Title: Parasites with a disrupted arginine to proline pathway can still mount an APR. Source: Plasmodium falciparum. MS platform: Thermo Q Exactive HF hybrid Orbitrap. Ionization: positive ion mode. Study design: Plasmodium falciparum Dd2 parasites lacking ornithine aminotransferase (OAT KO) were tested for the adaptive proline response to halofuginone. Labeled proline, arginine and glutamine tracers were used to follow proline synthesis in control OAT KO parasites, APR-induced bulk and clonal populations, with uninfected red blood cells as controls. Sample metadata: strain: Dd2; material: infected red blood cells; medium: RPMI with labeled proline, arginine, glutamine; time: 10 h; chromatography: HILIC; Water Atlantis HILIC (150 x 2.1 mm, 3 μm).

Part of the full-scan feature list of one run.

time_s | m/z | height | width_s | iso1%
473 | 616.297 | 6.0e5 | 5 | 27
473 | 600.324 | 4.5e5 | 5 | 25
473 | 182.902 | 4.4e5 | 3 | -
473 | 158.027 | 1.9e6 | 2 | -
473 | 188.068 | 1.7e6 | 3 | 6
474 | 196.169 | 3.0e6 | 2 | -
474 | 150.112 | 2.8e6 | 2 | -
474 | 172.094 | 2.2e6 | 1 | 7
474 | 166.107 | 2.8e6 | 8 | -
474 | 100.075 | 2.7e6 | 3 | -
474 | 232.917 | 1.8e6 | 3 | -
474 | 255.097 | 9.4e5 | 4 | 12
474 | 164.128 | 9.1e5 | 4 | 9
474 | 124.087 | 8.4e5 | 3 | -
475 | 123.055 | 5.5e5 | 5 | 7
475 | 195.087 | 3.8e5 | 19 | -
475 | 158.027 | 1.5e6 | 1 | -
476 | 188.068 | 7.2e5 | 3 | -
476 | 102.128 | 5.3e5 | 4 | -
476 | 74.096 | 3.1e6 | 2 | -
476 | 141.000 | 7.0e5 | 6 | -
476 | 118.065 | 5.7e5 | 6 | -
477 | 144.982 | 6.6e5 | 9 | -
477 | 74.096 | 3.6e6 | 3 | -
477 | 196.169 | 3.0e6 | 3 | -
477 | 130.159 | 5.9e5 | 22 | -
478 | 90.976 | 3.4e6 | 1 | -
478 | 232.917 | 1.4e6 | 6 | -
478 | 262.906 | 9.9e5 | 2 | -
478 | 74.096 | 3.2e6 | 2 | -
479 | 124.087 | 8.4e5 | 4 | -
479 | 199.188 | 5.3e5 | 3 | -
479 | 74.096 | 3.5e6 | 3 | -
479 | 90.976 | 3.1e6 | 6 | -
479 | 187.225 | 1.2e6 | 12 | -
479 | 210.089 | 5.5e5 | 16 | -
479 | 196.169 | 3.0e6 | 1 | -
479 | 118.065 | 6.0e5 | 2 | -
479 | 102.128 | 5.6e5 | 3 | -
480 | 348.069 | 9.2e5 | 6 | 12
480 | 195.087 | 4.0e5 | 2 | -
481 | 74.096 | 3.4e6 | 1 | -
481 | 102.128 | 5.1e5 | 1 | -
482 | 118.065 | 6.1e5 | 1 | -
482 | 196.169 | 3.3e6 | 5 | -
482 | 100.075 | 3.0e6 | 9 | -
482 | 124.087 | 9.2e5 | 2 | -
482 | 130.159 | 6.4e5 | 11 | -
483 | 90.091 | 4.3e5 | 3 | -
483 | 141.000 | 6.0e5 | 2 | -
483 | 118.065 | 6.0e5 | 1 | -
483 | 120.102 | 4.5e5 | 2 | -
483 | 158.027 | 1.9e6 | 8 | -
483 | 199.189 | 5.5e5 | 1 | -
484 | 216.922 | 9.4e5 | 1 | -
484 | 158.027 | 2.0e6 | 1 | -
484 | 187.225 | 1.1e6 | 1 | -
484 | 80.948 | 4.3e5 | 2 | -
485 | 74.096 | 2.5e6 | 2 | -
485 | 141.000 | 9.8e5 | 7 | -
485 | 132.065 | 6.2e5 | 4 | -
486 | 131.118 | 6.2e5 | 6 | -
486 | 515.160 | 2.6e6 | 4 | 19
486 | 501.182 | 1.4e6 | 4 | -
486 | 537.142 | 1.3e6 | 4 | -
486 | 118.065 | 6.7e5 | 4 | -
486 | 367.030 | 4.1e5 | 6 | -
486 | 240.105 | 1.9e6 | 4 | -
486 | 240.103 | 1.7e6 | 4 | -
486 | 351.056 | 1.6e6 | 6 | -
486 | 285.065 | 8.3e5 | 5 | -
486 | 262.087 | 7.0e5 | 4 | -
486 | 403.028 | 6.6e5 | 6 | -
486 | 419.044 | 4.4e5 | 6 | -
486 | 737.284 | 2.1e6 | 3 | 28
486 | 90.976 | 1.2e6 | 4 | -
486 | 302.114 | 6.1e5 | 4 | -
486 | 501.191 | 4.0e5 | 3 | -
487 | 158.027 | 2.9e6 | 5 | -
487 | 242.104 | 1.1e6 | 4 | -
487 | 479.200 | 8.8e5 | 3 | 20
487 | 543.150 | 1.7e6 | 4 | 19
487 | 284.072 | 1.6e6 | 5 | -
487 | 522.172 | 8.0e5 | 4 | 13
487 | 262.084 | 7.3e5 | 4 | -
487 | 284.163 | 1.3e6 | 6 | 15
487 | 759.265 | 1.3e6 | 4 | 32
488 | 559.123 | 1.6e6 | 5 | -
488 | 279.059 | 1.5e6 | 2 | 14
488 | 133.061 | 8.3e5 | 4 | -
488 | 781.247 | 6.7e5 | 3 | 27
488 | 196.169 | 3.3e6 | 3 | 16
488 | 199.188 | 7.2e5 | 8 | -
488 | 575.097 | 5.9e5 | 3 | 20
488 | 172.133 | 4.7e5 | 11 | -
489 | 100.075 | 3.0e6 | 3 | -
489 | 194.154 | 4.4e5 | 34 | -
489 | 317.015 | 5.8e5 | 3 | -
489 | 74.096 | 2.9e6 | 3 | -
490 | 195.087 | 4.7e5 | 10 | -
490 | 142.948 | 2.9e6 | 4 | -
490 | 164.930 | 1.7e6 | 3 | -
490 | 279.093 | 8.4e5 | 17 | -
491 | 100.075 | 3.0e6 | 6 | -
491 | 74.096 | 2.9e6 | 1 | -
491 | 124.087 | 1.7e6 | 4 | -
491 | 118.065 | 6.3e5 | 5 | -
491 | 102.128 | 5.9e5 | 11 | -
491 | 199.188 | 6.9e5 | 3 | 5
492 | 130.159 | 6.5e5 | 3 | -
492 | 195.087 | 4.7e5 | 2 | -
492 | 74.096 | 3.2e6 | 1 | -
492 | 187.225 | 1.3e6 | 4 | -
492 | 90.976 | 1.2e6 | 3 | -
492 | 279.093 | 9.8e5 | 6 | -
492 | 102.128 | 5.7e5 | 2 | -
493 | 141.000 | 7.0e5 | 2 | -
493 | 152.093 | 7.3e5 | 1 | -
493 | 135.066 | 3.9e5 | 2 | -
493 | 142.948 | 2.3e6 | 3 | -
493 | 163.133 | 4.5e5 | 41 | -
494 | 196.169 | 3.4e6 | 5 | -
494 | 130.159 | 6.6e5 | 2 | -
494 | 102.128 | 5.7e5 | 2 | -
494 | 118.086 | 5.5e5 | 9 | -
494 | 158.027 | 2.3e6 | 2 | -
494 | 90.976 | 8.9e5 | 2 | -
494 | 118.065 | 6.6e5 | 2 | -
494 | 135.067 | 6.1e5 | 2 | -
495 | 152.093 | 1.3e6 | 2 | -
495 | 147.076 | 4.3e5 | 4 | -
495 | 196.169 | 3.4e6 | 2 | -
495 | 74.096 | 3.2e6 | 3 | -
495 | 144.982 | 9.1e5 | 3 | -
495 | 195.088 | 5.3e5 | 6 | -
495 | 172.133 | 4.6e5 | 11 | -
495 | 146.980 | 3.9e5 | 10 | -
495 | 116.071 | 1.3e6 | 1 | -
495 | 90.976 | 8.3e5 | 3 | -
496 | 117.068 | 8.0e5 | 1 | 4
496 | 118.065 | 6.5e5 | 2 | -
496 | 102.128 | 6.2e5 | 2 | -
497 | 74.096 | 3.1e6 | 2 | -
497 | 196.169 | 3.2e6 | 4 | -
498 | 206.140 | 4.2e5 | 6 | -
498 | 117.068 | 1.7e6 | 3 | 6
498 | 203.139 | 6.8e5 | 2 | 13
498 | 158.027 | 1.9e6 | 2 | -
498 | 192.123 | 8.4e5 | 2 | 10
499 | 248.164 | 1.5e6 | 12 | 14
499 | 130.159 | 6.6e5 | 4 | -
499 | 116.071 | 3.6e6 | 2 | -
499 | 158.027 | 2.3e6 | 1 | -
499 | 141.000 | 8.5e5 | 7 | -
499 | 118.065 | 6.4e5 | 3 | -
499 | 74.096 | 3.1e6 | 4 | -
499 | 171.149 | 3.7e5 | 51 | -
500 | 199.188 | 6.6e5 | 7 | -
500 | 158.027 | 1.7e6 | 1 | -
500 | 164.930 | 1.0e6 | 5 | -
501 | 100.075 | 3.0e6 | 4 | -
501 | 249.172 | 5.8e5 | 11 | -
501 | 354.096 | 4.1e5 | 4 | -
501 | 163.133 | 3.8e5 | 4 | -
501 | 359.112 | 3.7e5 | 4 | 10
501 | 206.140 | 4.7e5 | 4 | -
502 | 187.107 | 5.1e5 | 2 | -
502 | 172.133 | 4.7e5 | 2 | -
503 | 118.086 | 6.2e5 | 8 | -
503 | 102.127 | 5.2e5 | 2 | -
503 | 144.982 | 8.8e5 | 3 | -
503 | 130.159 | 6.7e5 | 4 | -
503 | 102.128 | 6.3e5 | 4 | -
503 | 184.985 | 4.9e5 | 3 | -
503 | 195.087 | 4.7e5 | 5 | -
503 | 146.980 | 4.3e5 | 7 | -
503 | 247.159 | 3.8e5 | 3 | -
503 | 100.075 | 3.1e6 | 2 | 6
503 | 279.093 | 1.0e6 | 17 | -
503 | 158.027 | 2.1e6 | 2 | -
503 | 118.065 | 6.8e5 | 2 | -
504 | 100.075 | 3.1e6 | 2 | 6
504 | 74.096 | 2.8e6 | 3 | -
504 | 142.948 | 1.3e6 | 3 | -
504 | 195.087 | 4.5e5 | 1 | -
504 | 172.133 | 4.6e5 | 4 | -
504 | 190.107 | 8.4e5 | 4 | 8
504 | 199.188 | 6.0e5 | 2 | -
504 | 163.133 | 4.7e5 | 11 | -
504 | 146.980 | 4.2e5 | 1 | 5
505 | 184.985 | 6.5e5 | 2 | -
505 | 195.087 | 4.6e5 | 6 | -
506 | 196.169 | 3.4e6 | 7 | 1
506 | 144.982 | 8.4e5 | 1 | -
506 | 158.027 | 2.0e6 | 5 | -
506 | 118.065 | 6.6e5 | 3 | -
507 | 184.985 | 7.9e5 | 2 | -
507 | 141.000 | 5.8e5 | 3 | -
507 | 144.982 | 7.7e5 | 3 | -
508 | 74.096 | 2.9e6 | 3 | -
